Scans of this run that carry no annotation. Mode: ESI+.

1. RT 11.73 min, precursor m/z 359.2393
MZ Abund
167.105 0.08
185.170 0.37
285.142 0.11
299.109 1.00
313.305 0.14
315.358 0.09
329.265 0.07
331.346 0.08
341.363 0.54
343.214 0.07

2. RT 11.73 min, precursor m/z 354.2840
MZ Abund
103.086 1.00
175.103 0.81
337.301 0.20

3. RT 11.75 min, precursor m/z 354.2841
MZ Abund
103.112 1.00
175.110 0.80
335.359 0.02
337.355 0.19

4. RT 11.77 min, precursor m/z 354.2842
MZ Abund
103.114 1.00
175.139 0.82
337.333 0.19

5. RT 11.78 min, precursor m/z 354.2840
MZ Abund
103.119 1.00
175.084 0.78
337.314 0.20

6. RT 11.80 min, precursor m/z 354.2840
MZ Abund
103.136 1.00
175.140 0.83
335.330 0.02
336.357 0.05
337.310 0.24

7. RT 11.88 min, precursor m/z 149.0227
MZ Abund
81.104 0.07
85.040 0.06
106.103 0.05
116.980 0.89
118.982 0.25
121.045 1.00
121.990 0.04
130.008 0.03
131.139 0.09
133.161 0.04

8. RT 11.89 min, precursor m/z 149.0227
MZ Abund
93.094 0.30
105.088 0.08
107.146 0.15
116.966 0.91
118.972 0.29
120.071 0.05
121.094 1.00
122.092 0.06
129.156 0.04
131.103 0.08

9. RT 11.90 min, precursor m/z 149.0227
MZ Abund
81.105 0.05
93.122 0.22
105.079 0.09
107.140 0.16
117.051 1.00
119.016 0.27
121.044 0.88
122.070 0.06
131.094 0.05
144.949 0.04

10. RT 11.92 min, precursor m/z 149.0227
MZ Abund
85.034 0.04
107.131 0.12
117.023 1.00
119.084 0.32
121.116 0.82
122.066 0.08
131.106 0.12
132.167 0.04
133.139 0.03
144.967 0.04

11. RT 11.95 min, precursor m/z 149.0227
MZ Abund
85.034 0.05
105.031 0.06
106.088 0.03
117.011 0.97
118.988 0.38
121.041 1.00
122.150 0.06
129.104 0.04
131.129 0.09
132.125 0.04

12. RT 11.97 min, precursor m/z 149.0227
MZ Abund
85.036 0.05
93.046 0.23
116.967 1.00
119.016 0.38
120.109 0.04
121.135 0.79
122.091 0.04
131.081 0.05
132.122 0.07
145.029 0.04

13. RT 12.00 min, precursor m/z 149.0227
MZ Abund
85.066 0.04
93.095 0.15
106.145 0.07
117.066 1.00
118.917 0.30
121.081 1.00
129.108 0.03
130.059 0.04
131.095 0.09
132.100 0.08

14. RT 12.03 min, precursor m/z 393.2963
MZ Abund
263.068 0.02
281.225 1.00
281.905 0.02
295.343 0.06
337.246 0.03
347.237 0.04
348.324 0.02
357.311 0.05
361.077 0.05
375.413 0.10

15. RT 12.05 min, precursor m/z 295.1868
MZ Abund
183.066 0.65
232.878 1.00
249.255 0.11
251.028 0.07
252.279 0.05
263.229 0.32
265.123 0.16
267.195 0.09
277.291 0.99
280.287 0.06

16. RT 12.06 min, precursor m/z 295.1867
MZ Abund
183.064 0.81
223.063 0.06
232.939 0.90
237.186 0.05
249.241 0.05
250.959 0.09
265.147 0.17
267.263 0.07
277.279 1.00
280.253 0.06

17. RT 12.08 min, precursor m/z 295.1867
MZ Abund
183.051 1.00
232.880 0.52
239.232 0.05
251.092 0.06
259.278 0.05
263.217 0.13
265.113 0.09
267.270 0.04
277.268 0.55
278.344 0.05

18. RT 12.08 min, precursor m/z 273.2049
MZ Abund
129.065 0.08
143.084 0.75
161.080 1.00
230.232 0.02
241.119 0.18
245.133 0.02
255.296 0.03

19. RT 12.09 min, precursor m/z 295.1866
MZ Abund
183.040 1.00
232.963 0.40
245.306 0.04
249.279 0.03
250.836 0.04
259.302 0.06
265.106 0.11
267.182 0.09
277.296 0.50
280.131 0.04

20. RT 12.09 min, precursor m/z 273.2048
MZ Abund
111.056 0.04
129.096 0.05
143.093 0.77
161.111 1.00
215.242 0.02
241.156 0.14
255.199 0.03

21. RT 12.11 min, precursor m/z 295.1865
MZ Abund
183.047 1.00
199.231 0.03
223.126 0.04
232.920 0.36
249.183 0.05
251.132 0.06
259.262 0.05
263.322 0.10
264.901 0.13
277.264 0.35

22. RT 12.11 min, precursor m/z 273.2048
MZ Abund
111.106 0.04
129.150 0.06
143.072 0.73
161.075 1.00
228.165 0.02
241.117 0.15
255.296 0.02

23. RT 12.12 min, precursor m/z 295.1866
MZ Abund
165.012 0.02
183.091 1.00
223.168 0.03
232.871 0.57
237.241 0.03
249.234 0.02
250.943 0.08
262.314 0.03
265.074 0.11
277.259 0.56

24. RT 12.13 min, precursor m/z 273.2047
MZ Abund
111.064 0.04
129.066 0.06
143.105 0.67
161.105 1.00
228.241 0.02
241.203 0.15
255.251 0.03

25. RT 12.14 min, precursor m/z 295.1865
MZ Abund
183.114 1.00
197.126 0.04
218.906 0.03
232.888 0.50
233.988 0.04
249.174 0.03
250.110 0.03
251.033 0.03
265.249 0.10
277.308 0.38

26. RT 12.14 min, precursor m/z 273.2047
MZ Abund
111.062 0.03
129.100 0.05
143.104 0.69
161.077 1.00
241.218 0.14

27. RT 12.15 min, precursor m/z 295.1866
MZ Abund
183.051 1.00
211.076 0.03
232.931 0.60
233.918 0.04
252.176 0.03
262.240 0.03
263.272 0.20
265.173 0.07
267.129 0.03
280.237 0.03

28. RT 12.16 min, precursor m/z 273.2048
MZ Abund
129.131 0.06
143.109 0.75
161.123 1.00
215.261 0.03
230.231 0.02
231.264 0.02
241.201 0.16
255.291 0.02

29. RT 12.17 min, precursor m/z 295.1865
MZ Abund
183.065 1.00
184.179 0.03
232.922 0.57
233.993 0.05
235.132 0.04
245.291 0.04
250.986 0.09
265.206 0.08
277.261 0.27
286.759 0.05

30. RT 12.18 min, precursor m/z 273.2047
MZ Abund
111.134 0.04
143.104 0.80
161.113 1.00
228.228 0.02
229.184 0.02
241.259 0.18
243.077 0.02
255.226 0.03

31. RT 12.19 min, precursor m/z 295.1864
MZ Abund
183.031 1.00
207.158 0.05
232.906 0.94
238.262 0.05
249.239 0.06
251.093 0.11
252.191 0.06
263.040 0.15
265.245 0.15
277.277 0.35

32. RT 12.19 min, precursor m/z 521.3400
MZ Abund
258.319 0.03
443.476 0.03
503.480 1.00
504.290 0.08

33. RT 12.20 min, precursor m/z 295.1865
MZ Abund
183.095 1.00
232.920 0.97
239.277 0.04
251.145 0.13
252.282 0.04
263.245 0.15
265.136 0.10
267.283 0.07
277.288 0.37
280.350 0.04

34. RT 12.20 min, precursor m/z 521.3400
MZ Abund
258.294 0.03
443.449 0.02
503.447 1.00
504.273 0.06

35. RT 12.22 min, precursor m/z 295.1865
MZ Abund
171.082 0.04
183.032 0.79
232.882 1.00
233.902 0.05
250.294 0.07
251.131 0.04
263.243 0.23
265.192 0.05
267.321 0.06
277.294 0.33

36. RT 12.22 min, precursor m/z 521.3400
MZ Abund
502.309 0.36
503.167 1.00
504.267 0.03

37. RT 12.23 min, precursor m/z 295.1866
MZ Abund
183.042 0.92
211.200 0.05
232.887 1.00
233.984 0.09
238.244 0.06
250.978 0.07
263.265 0.19
264.237 0.06
265.224 0.12
277.300 0.31

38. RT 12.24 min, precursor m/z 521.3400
MZ Abund
185.186 0.04
502.535 1.00
503.426 0.89
504.195 0.03

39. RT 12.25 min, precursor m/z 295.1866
MZ Abund
183.052 0.77
232.935 1.00
233.951 0.05
237.221 0.05
251.130 0.07
259.069 0.06
263.276 0.17
265.193 0.12
267.275 0.04
280.267 0.05

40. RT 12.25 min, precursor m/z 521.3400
MZ Abund
258.242 0.02
502.483 0.87
503.330 1.00
504.278 0.03

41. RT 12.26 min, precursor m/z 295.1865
MZ Abund
183.075 0.73
232.886 1.00
234.064 0.06
238.262 0.07
250.735 0.10
263.239 0.18
264.150 0.05
265.056 0.11
277.251 0.21
280.279 0.09

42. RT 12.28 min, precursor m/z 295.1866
MZ Abund
183.071 0.59
232.918 1.00
233.974 0.06
249.122 0.05
251.103 0.07
263.237 0.12
264.293 0.08
265.146 0.13
266.213 0.09
277.322 0.26

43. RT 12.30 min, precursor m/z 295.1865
MZ Abund
183.042 0.44
232.879 1.00
233.925 0.06
251.018 0.08
253.171 0.04
263.135 0.15
264.199 0.05
265.063 0.10
267.201 0.04
277.298 0.23

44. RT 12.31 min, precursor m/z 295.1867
MZ Abund
183.130 0.25
218.864 0.03
232.914 1.00
233.887 0.05
252.187 0.04
263.193 0.12
265.220 0.09
267.246 0.03

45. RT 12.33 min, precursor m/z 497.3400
MZ Abund
185.199 0.05
478.742 1.00
479.670 0.53

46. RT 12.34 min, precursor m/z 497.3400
MZ Abund
185.097 0.04
478.677 1.00
479.452 0.45

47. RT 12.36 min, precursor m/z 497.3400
MZ Abund
185.149 0.05
478.684 1.00
479.584 0.63

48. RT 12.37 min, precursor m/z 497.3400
MZ Abund
185.092 0.03
478.676 1.00
479.411 0.25

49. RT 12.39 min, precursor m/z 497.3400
MZ Abund
185.082 0.03
478.655 1.00
479.416 0.26

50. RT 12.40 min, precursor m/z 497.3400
MZ Abund
185.112 0.03
478.660 1.00
479.462 0.46

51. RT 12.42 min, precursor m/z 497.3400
MZ Abund
185.096 0.03
478.661 1.00
479.419 0.30

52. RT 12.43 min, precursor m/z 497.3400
MZ Abund
185.114 0.03
478.655 1.00
479.439 0.41

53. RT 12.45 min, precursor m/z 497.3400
MZ Abund
185.115 0.04
478.679 1.00
479.575 0.61

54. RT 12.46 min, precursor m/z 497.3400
MZ Abund
185.079 0.03
478.662 1.00
479.421 0.27

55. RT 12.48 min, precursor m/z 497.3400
MZ Abund
185.134 0.07
479.559 1.00
480.342 0.02

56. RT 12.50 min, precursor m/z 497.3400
MZ Abund
185.085 0.06
479.425 1.00

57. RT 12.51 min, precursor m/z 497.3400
MZ Abund
185.086 0.07
479.416 1.00

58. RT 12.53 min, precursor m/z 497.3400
MZ Abund
185.096 0.03
478.653 1.00
479.399 0.28

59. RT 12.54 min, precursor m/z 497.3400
MZ Abund
185.140 0.02
478.651 1.00
479.419 0.26

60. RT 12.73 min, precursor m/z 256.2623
MZ Abund
74.076 0.06
83.106 0.09
85.084 0.08
97.126 0.09
102.134 1.00
116.118 0.46
130.124 0.22
149.151 0.06
158.168 0.19
186.184 0.17

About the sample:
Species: Homo sapiens
Instrument: LTQ Orbitrap Velos (Thermo Scientific)
Study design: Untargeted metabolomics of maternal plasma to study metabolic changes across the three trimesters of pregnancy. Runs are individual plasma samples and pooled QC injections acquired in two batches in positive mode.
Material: maternal plasma
Dataset: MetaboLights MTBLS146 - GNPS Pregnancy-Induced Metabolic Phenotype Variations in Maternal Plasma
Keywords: Homo sapiens
MassIVE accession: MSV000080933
